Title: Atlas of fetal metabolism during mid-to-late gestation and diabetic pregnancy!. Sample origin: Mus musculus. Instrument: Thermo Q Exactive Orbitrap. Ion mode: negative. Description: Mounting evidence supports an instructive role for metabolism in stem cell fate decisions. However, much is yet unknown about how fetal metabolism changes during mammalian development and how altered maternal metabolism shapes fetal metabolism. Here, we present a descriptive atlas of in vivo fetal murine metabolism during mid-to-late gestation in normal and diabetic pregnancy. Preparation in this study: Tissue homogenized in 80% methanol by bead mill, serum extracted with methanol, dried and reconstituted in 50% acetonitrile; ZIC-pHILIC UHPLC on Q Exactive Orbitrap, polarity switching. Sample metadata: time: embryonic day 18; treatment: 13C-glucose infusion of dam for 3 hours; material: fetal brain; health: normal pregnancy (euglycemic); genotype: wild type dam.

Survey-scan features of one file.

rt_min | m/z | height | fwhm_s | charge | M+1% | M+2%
18.19 | 864.7082 | 2.3e4 | 17 | - | - | -
18.19 | 182.9800 | 2.2e4 | 31 | - | - | -
18.19 | 664.7774 | 2.0e4 | 17 | - | - | -
18.19 | 432.8555 | 1.9e4 | 31 | - | - | -
18.19 | 578.8107 | 1.5e4 | 24 | - | - | -
18.25 | 546.8218 | 1.9e5 | 31 | - | - | -
18.25 | 484.8478 | 1.2e5 | 31 | - | - | -
18.25 | 908.7019 | 1.1e5 | 24 | - | - | -
18.25 | 314.8982 | 8.1e4 | 31 | - | - | -
18.25 | 368.3818 | 8.1e4 | 31 | 2 | 60 | -
18.25 | 760.7471 | 6.8e4 | 24 | - | - | -
18.25 | 696.7712 | 6.7e4 | 24 | - | - | -
18.25 | 683.4361 | 6.7e4 | 20 | - | - | -
18.25 | 182.9543 | 6.4e4 | 78 | - | - | -
18.25 | 666.2768 | 5.3e4 | 24 | 2 | 68 | -
18.25 | 866.7109 | 5.2e4 | 17 | - | - | -
18.25 | 813.7283 | 4.4e4 | 20 | - | - | -
18.25 | 643.7933 | 4.4e4 | 24 | - | - | -
18.25 | 838.0526 | 4.3e4 | 17 | - | - | -
18.25 | 950.6839 | 3.8e4 | 14 | - | - | -
18.25 | 101.9791 | 3.7e4 | 37 | - | - | -
18.25 | 633.2914 | 3.5e4 | 24 | 2 | 94 | -
18.25 | 772.2402 | 3.4e4 | 20 | - | - | -
18.25 | 580.3086 | 3.2e4 | 20 | 2 | 100 | -
18.25 | 560.3129 | 3.2e4 | 20 | 2 | 71 | -
18.25 | 758.7474 | 3.1e4 | 27 | - | - | -
18.25 | 683.7683 | 2.9e4 | 17 | - | - | -
18.25 | 295.4038 | 2.5e4 | 31 | - | - | -
18.25 | 970.6746 | 2.5e4 | 20 | - | - | -
18.25 | 682.7653 | 2.3e4 | 20 | - | - | -
18.25 | 399.8816 | 2.2e4 | 13 | - | - | -
18.25 | 91.6371 | 2.1e4 | 13 | - | - | -
18.25 | 788.7341 | 2.1e4 | 27 | - | - | -
18.25 | 795.3991 | 2.0e4 | 17 | - | - | -
18.25 | 767.7434 | 1.9e4 | 17 | - | - | -
18.25 | 750.7472 | 1.7e4 | 13 | - | - | -
18.25 | 972.6756 | 1.6e4 | 17 | - | - | -
18.30 | 685.7702 | 2.0e5 | 24 | 1 | 20 | -
18.30 | 632.7882 | 1.9e5 | 24 | 1 | 17 | -
18.30 | 738.7523 | 1.8e5 | 24 | 1 | 21 | -
